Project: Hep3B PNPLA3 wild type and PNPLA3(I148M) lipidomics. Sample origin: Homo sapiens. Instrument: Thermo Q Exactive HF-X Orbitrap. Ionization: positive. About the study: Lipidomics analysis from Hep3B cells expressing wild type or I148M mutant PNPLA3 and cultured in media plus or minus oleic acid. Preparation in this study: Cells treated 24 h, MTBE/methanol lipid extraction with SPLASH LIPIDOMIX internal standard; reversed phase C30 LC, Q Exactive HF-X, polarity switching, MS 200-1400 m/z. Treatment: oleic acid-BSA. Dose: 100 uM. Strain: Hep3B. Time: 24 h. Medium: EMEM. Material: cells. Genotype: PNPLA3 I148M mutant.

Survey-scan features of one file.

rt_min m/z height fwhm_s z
16.71 706.682 7.0e5 6 -
16.72 856.678 5.1e5 18 1
16.74 876.801 8.4e5 4 -
16.74 824.670 8.4e5 16 -
16.74 902.818 7.1e5 3 -
16.74 832.701 4.9e5 16 -
16.75 808.621 2.7e6 6 1
16.75 989.862 1.9e6 6 1
16.75 838.630 6.9e5 6 1
16.75 986.915 6.1e5 4 -
16.77 947.911 3.5e6 6 1
16.77 1011.917 2.5e6 6 1
16.77 1026.949 5.9e5 5 -
16.78 823.666 1.7e6 16 -
16.83 860.695 5.1e5 6 1
16.84 838.713 1.7e6 5 1
16.84 246.101 1.1e6 289 -
16.84 656.634 8.9e5 6 1
16.86 628.600 3.9e6 6 1
16.86 650.656 2.4e6 6 1
16.86 674.645 1.1e6 8 1
16.86 696.626 9.3e5 9 1
16.86 634.613 5.6e5 6 1
16.88 666.653 3.1e6 8 1
16.88 660.569 1.0e6 7 1
16.88 586.592 5.0e5 5 1
16.91 697.662 5.9e5 7 1
16.91 714.689 5.6e5 7 1
16.94 1150.819 1.2e6 7 1
16.95 1054.297 3.4e6 5 1
16.95 850.629 1.4e6 6 1
16.95 688.634 6.3e5 14 1
16.95 1081.309 5.2e5 5 1
16.97 1102.805 1.4e6 9 1
16.98 636.629 9.9e5 6 -
16.98 826.668 5.7e5 40 -
17.00 820.703 9.1e5 8 1
17.00 800.651 7.7e5 22 -
17.00 825.657 6.1e5 9 -
17.03 708.610 1.5e6 18 1
17.05 723.601 4.7e6 203 1
17.05 876.643 7.9e5 6 1
17.05 707.491 6.8e5 115 -
17.06 812.697 6.8e6 6 -
17.06 745.656 6.4e6 187 -
17.06 834.679 2.4e6 5 1
17.06 794.687 2.0e6 6 1
17.06 863.698 1.1e6 19 1
17.06 633.635 5.1e5 6 -
17.09 1367.914 1.3e6 6 1
17.09 1384.941 7.0e5 5 1
17.09 654.639 5.7e5 6 1
17.11 692.666 2.9e6 6 1
17.11 686.585 1.2e6 5 1
17.13 876.686 1.2e6 23 1
17.13 661.612 7.9e5 7 1
17.14 383.331 1.6e6 6 -
17.14 824.614 1.2e6 7 1
17.14 986.882 4.8e5 29 -
17.16 1180.830 6.9e5 5 1
17.17 746.657 3.0e6 174 -
17.20 1028.789 7.5e5 8 1
17.22 662.644 1.5e6 7 -
17.22 644.634 1.1e6 5 1
17.23 845.682 2.0e6 26 -
17.23 646.611 5.4e5 6 1
17.25 624.628 1.2e6 6 1
17.25 825.656 5.8e5 12 -
17.26 776.652 1.8e6 21 -
17.29 852.646 3.5e6 6 1
17.29 384.325 8.1e5 84 -
17.29 821.707 8.1e5 12 -
17.29 820.703 7.5e5 11 -
17.29 1054.805 6.0e5 6 1
17.29 892.674 5.5e5 13 1
17.29 672.625 5.2e5 5 -
17.31 846.674 1.6e6 23 1
17.31 650.642 8.7e5 6 1
17.31 875.657 5.9e5 18 -
17.32 844.679 3.7e6 25 -
17.32 777.656 1.1e6 16 1
17.32 815.608 8.7e5 12 -
17.32 905.670 6.1e5 12 1
17.32 794.685 5.2e5 10 1
17.34 1011.917 5.8e6 6 1
17.34 984.905 4.2e6 4 1
17.34 989.861 3.9e6 6 1
17.34 1026.946 1.1e6 6 -
17.34 1025.933 7.6e5 6 -
17.34 991.949 5.0e5 6 1
17.35 947.911 5.8e6 6 1
17.35 852.684 3.7e6 19 -
17.35 874.655 1.2e6 17 -
17.35 854.695 7.4e5 20 1
17.35 803.672 7.0e5 23 1
17.35 703.567 5.1e5 12 1
17.35 703.654 4.9e5 56 -
17.37 822.556 7.0e5 14 -
17.38 1164.834 5.4e6 5 1
17.38 1181.861 1.2e6 5 1
17.38 1186.815 1.0e6 5 1
17.38 369.351 8.2e5 10 -
17.38 808.931 7.2e5 8 -
17.38 797.690 5.0e5 14 -
17.40 620.634 4.8e6 4 1
17.40 853.689 1.7e6 22 -
17.40 642.616 1.1e6 4 1
17.40 664.671 6.5e5 5 -
17.41 636.629 7.4e6 6 1
17.41 618.618 7.0e6 6 1
17.41 658.612 6.5e6 5 1
17.41 680.666 1.6e6 5 -
17.41 674.582 9.1e5 8 1
17.41 878.698 8.5e5 18 -
17.41 830.687 5.3e5 4 -
17.43 760.692 7.3e5 136 -
17.44 828.645 6.2e5 7 1
17.44 624.628 5.9e5 5 1
17.46 269.226 3.0e6 6 1
17.46 1128.315 1.9e6 5 1
17.49 1283.157 6.8e6 6 1
17.49 1310.168 2.0e6 7 1
17.49 1288.112 1.7e6 6 1
17.49 673.574 1.1e6 6 -
17.49 1325.196 5.3e5 6 1
17.50 694.634 5.2e6 5 1
17.50 699.590 4.3e6 4 1
17.50 1246.162 2.7e6 6 1
17.50 715.563 1.3e6 5 -
17.50 395.352 1.0e6 5 1
17.50 659.596 9.6e5 4 1
17.50 339.289 8.6e5 5 -
17.52 834.717 1.0e6 6 1
17.52 600.608 6.0e5 5 1
17.52 840.678 5.4e5 6 -
17.52 868.708 5.3e5 9 -
17.53 860.734 1.3e6 8 1
17.53 865.688 1.2e6 7 1
17.55 887.748 8.1e5 7 -
17.55 891.704 6.5e5 6 1
17.56 995.911 7.1e5 6 1
17.59 656.631 2.9e6 4 1
17.59 678.687 1.9e6 4 1
17.59 647.559 8.4e5 6 1
17.62 936.766 6.0e5 13 1
17.63 816.649 1.8e6 8 1
17.63 673.574 9.3e5 5 1
17.65 822.673 2.5e6 35 1
17.66 786.637 7.1e5 6 1
17.68 676.660 6.2e6 5 1
17.68 698.642 5.0e6 5 1
17.68 658.649 4.9e6 5 1
17.68 720.697 1.2e6 5 1
17.68 714.616 5.2e5 5 -
17.70 217.105 8.5e5 83 -
17.71 652.672 8.5e5 6 1
17.73 608.634 7.6e6 5 1
17.73 630.616 1.5e6 6 1
17.73 271.151 1.3e6 142 -
17.74 1104.820 5.4e5 7 1
17.83 1030.804 1.1e6 8 1
17.83 1061.775 7.3e5 6 1
17.83 339.289 6.6e5 7 1
17.85 1056.820 5.4e6 6 1
17.85 603.534 2.0e6 7 1
17.85 936.766 5.0e5 7 -
17.88 862.749 3.9e6 8 1
17.88 656.630 2.7e6 6 1
17.88 867.704 2.0e6 8 1
17.88 678.687 1.9e6 6 1
17.88 1202.334 1.6e6 4 1
17.88 836.732 1.6e6 9 1
17.88 856.677 1.3e6 6 1
17.88 912.765 9.8e5 7 1
17.88 577.518 8.7e5 10 -
17.88 264.268 5.2e5 4 -
17.90 694.681 4.5e6 6 1
17.90 829.716 3.7e6 19 1
17.90 688.600 1.9e6 6 1
17.90 383.330 1.2e6 6 -
17.90 614.623 1.2e6 6 1
17.90 1322.264 9.7e5 4 1
17.92 840.729 8.5e5 4 -
17.94 886.749 9.3e5 9 1
17.95 834.718 1.0e6 5 1
17.95 888.707 5.4e5 8 1
17.95 808.702 5.1e5 4 -
17.97 812.675 6.8e5 4 -
17.98 735.569 8.1e5 7 1
17.98 762.660 7.0e5 11 1
18.00 721.581 5.8e5 7 1
18.03 838.691 1.5e6 9 1
18.03 855.743 6.6e5 13 -
18.03 843.647 5.6e5 9 1
18.03 911.707 5.3e5 9 -
18.05 869.718 1.2e6 17 1
18.08 852.645 1.1e6 7 1
18.08 689.644 5.9e5 7 1
18.11 995.911 1.4e6 8 1
18.11 944.740 5.8e5 6 -
18.13 938.780 1.5e6 6 -
18.14 893.720 1.1e6 11 -
18.16 889.766 2.0e6 13 -
18.16 914.723 1.1e6 6 1
18.17 817.610 3.1e6 6 1
18.17 622.650 2.2e6 5 1
18.17 833.584 9.1e5 6 1
18.17 796.699 6.1e5 7 -
18.19 795.628 5.0e6 5 1
18.19 839.662 2.9e6 6 1
18.19 652.660 1.3e6 6 1
18.19 868.677 6.6e5 4 -
18.19 711.568 5.7e5 10 1
18.19 854.697 5.3e5 31 1
18.19 1438.974 4.8e5 17 1
18.21 895.735 4.9e6 6 1
18.21 855.744 1.3e6 6 1
18.22 864.764 5.2e6 6 1
18.22 940.738 3.6e6 6 1
18.22 917.794 3.0e6 6 1
18.22 869.720 2.8e6 6 1
18.22 945.694 1.1e6 5 1
18.22 911.707 1.1e6 6 1
18.22 573.487 1.0e6 5 1
18.22 881.760 7.7e5 12 1
18.22 885.694 7.0e5 4 -
18.23 864.707 3.2e6 7 1
18.23 921.750 1.3e6 13 1
18.23 869.664 1.1e6 5 1
18.23 1276.353 9.3e5 5 1
18.23 838.748 8.7e5 7 1
18.25 1388.960 1.1e6 12 1
18.25 839.698 6.1e5 4 -
18.28 788.676 1.8e6 10 1
18.30 964.796 3.3e6 5 1
18.30 969.752 1.6e6 5 1
18.30 938.780 1.6e6 7 1
18.30 985.725 5.2e5 5 1
18.31 664.662 1.2e6 7 -
18.31 991.808 7.8e5 7 1
18.31 819.647 7.7e5 20 1
18.33 1414.975 5.1e6 9 1
18.33 888.765 3.2e6 7 1
18.33 1464.990 1.5e6 11 1
18.33 646.651 9.9e5 6 1
18.33 1397.948 8.8e5 9 1
18.33 1016.769 7.4e5 5 1
18.33 1419.927 5.9e5 9 1
18.34 696.650 9.1e5 5 1
18.36 722.666 4.4e6 6 1
18.36 727.620 1.8e6 6 1
18.36 898.721 1.0e6 16 -
18.36 712.645 8.3e5 6 -
18.36 423.383 7.9e5 6 -
18.37 652.660 1.2e6 5 1
18.39 738.660 2.9e6 13 1
18.39 945.751 1.4e6 12 1
18.39 743.616 6.0e5 8 1
18.40 940.740 6.6e6 4 1
18.40 890.723 4.8e6 6 1
18.40 934.805 1.4e6 14 1
18.40 1445.942 1.1e6 8 1
18.40 871.735 1.1e6 6 -
18.40 945.696 1.1e6 4 1
18.40 852.711 6.8e5 9 1
18.42 945.822 2.8e6 6 1
18.42 895.679 1.0e6 7 1
18.42 869.664 5.6e5 6 -
18.42 239.149 4.9e5 273 -
18.43 662.681 2.5e6 4 1
18.43 864.707 2.1e6 7 -
18.43 883.775 2.0e6 4 -
18.43 1491.006 2.0e6 12 1
18.43 1423.963 1.5e6 9 1
18.43 898.757 1.4e6 7 1
18.43 1084.851 1.2e6 6 1
18.43 921.694 7.3e5 8 1
18.45 764.676 6.7e6 15 1
18.45 916.739 3.7e6 8 1
18.45 769.631 1.6e6 14 1
18.45 908.788 5.7e5 10 1
18.46 369.351 1.9e6 9 -
18.46 987.683 1.1e6 5 1
18.46 785.605 5.0e5 14 -
18.48 971.710 2.7e6 5 1
18.48 994.772 1.4e6 9 1
18.48 1402.974 8.8e5 8 1
18.49 1058.836 2.8e6 6 1
18.49 830.698 1.5e6 28 1
18.49 605.550 1.3e6 5 1
18.49 844.680 8.1e5 7 -
18.49 339.289 7.3e5 15 -
18.49 846.661 7.0e5 8 1
18.49 599.503 5.9e5 13 1
18.49 929.755 5.3e5 4 -
18.51 814.692 4.4e6 18 -
18.51 903.662 1.1e6 5 1
18.51 878.724 1.1e6 9 -
18.51 813.684 1.0e6 48 -
18.51 696.650 6.7e5 5 -
18.51 899.724 6.2e5 18 -
18.51 909.741 5.8e5 5 1
18.51 776.748 4.9e5 4 -
18.52 940.796 6.8e6 5 1
18.52 804.682 1.6e6 22 1
18.52 887.689 1.3e6 5 1
18.52 1449.978 1.2e6 6 1
18.52 1471.958 9.7e5 9 1
18.54 992.769 2.8e6 5 1
18.54 914.780 2.2e6 20 1
18.54 945.753 1.9e6 5 1
18.54 880.716 1.6e6 21 -
18.54 591.498 5.1e5 11 1
18.54 928.796 5.0e5 12 1
18.55 383.330 5.8e6 5 1
18.55 367.336 2.3e6 4 1
18.55 1428.990 2.0e6 9 1
18.55 879.728 6.3e5 12 -
18.55 1350.372 6.0e5 4 1
18.57 603.534 1.8e6 16 1
18.58 923.766 5.8e6 5 1
18.58 883.775 2.6e6 4 1
18.58 601.519 2.0e6 6 1
18.58 939.739 1.4e6 5 -
18.58 658.647 9.0e5 4 1
18.60 897.750 4.0e6 6 1
18.60 866.776 2.4e6 11 1
18.60 857.760 1.1e6 5 1
18.60 913.723 9.5e5 6 1
18.60 680.703 7.4e5 4 1
18.60 1430.997 6.5e5 7 -
18.61 862.749 3.1e6 5 1
18.61 836.733 1.6e6 4 1
18.61 1018.785 7.2e5 5 1
18.63 795.647 2.0e6 14 1
18.63 802.694 7.2e5 22 1
18.63 811.621 7.2e5 17 1
18.66 678.676 3.4e6 5 1
18.66 921.694 2.4e6 5 1
18.66 872.715 1.3e6 17 1
18.66 937.668 9.2e5 5 1
18.67 660.665 2.4e6 5 1
18.67 1390.975 2.1e6 12 1
18.67 890.724 1.7e6 6 1
18.67 700.659 1.2e6 4 -
18.67 1517.022 6.6e5 11 1
18.69 864.764 6.3e6 15 1
18.69 947.710 3.4e6 6 1
18.69 1455.005 1.7e6 9 1
18.70 963.684 1.4e6 7 1
18.70 911.709 9.8e5 16 1
18.70 962.780 9.6e5 4 1
18.70 994.840 7.5e5 5 1
18.70 998.781 6.9e5 7 1
18.70 313.143 5.3e5 101 -
18.72 369.351 3.5e6 6 1
18.72 966.811 1.8e6 11 -
18.72 737.583 5.9e5 4 -
18.72 663.570 4.9e5 5 -
18.73 916.795 6.1e6 13 1
18.73 1421.941 1.2e6 8 1
18.75 845.662 4.3e6 6 1
18.75 1399.964 2.1e6 8 1
18.75 915.783 1.3e6 6 -
18.75 861.637 1.2e6 6 1
18.75 884.791 8.5e5 4 1
18.75 730.614 7.3e5 5 1
18.75 760.668 6.1e5 6 -
18.75 726.659 4.9e5 7 -
18.75 910.805 4.8e5 5 -
18.76 887.652 2.5e6 8 1
18.76 752.676 1.6e6 9 1
18.76 973.725 1.5e6 6 -
18.77 871.678 6.7e6 8 1
18.77 778.691 3.1e6 17 1
18.77 980.770 1.2e6 4 1
18.77 954.750 1.1e6 4 1
18.77 904.738 7.5e5 11 1
18.77 1519.035 5.7e5 29 -
18.79 942.810 3.6e6 6 1
18.79 967.817 2.6e6 22 -
18.79 521.456 7.8e5 9 1
18.80 573.487 1.0e6 15 -
18.80 802.764 6.6e5 6 -
18.80 768.707 5.6e5 9 -
18.80 709.622 4.8e5 8 -
18.82 367.336 1.5e6 4 -
18.82 790.761 1.0e6 4 -
18.82 904.795 8.2e5 6 -
18.82 905.797 7.9e5 7 -
18.82 1476.994 6.9e5 13 -
18.83 1493.021 5.1e6 10 1
18.83 1425.978 4.2e6 8 1
18.83 954.789 2.6e6 6 1
18.83 948.767 2.3e6 13 1
18.83 1447.956 2.0e6 10 1
18.83 547.472 1.0e6 12 -
18.83 909.747 1.0e6 8 1
18.83 1426.390 8.9e5 4 1
18.83 959.742 7.9e5 5 -
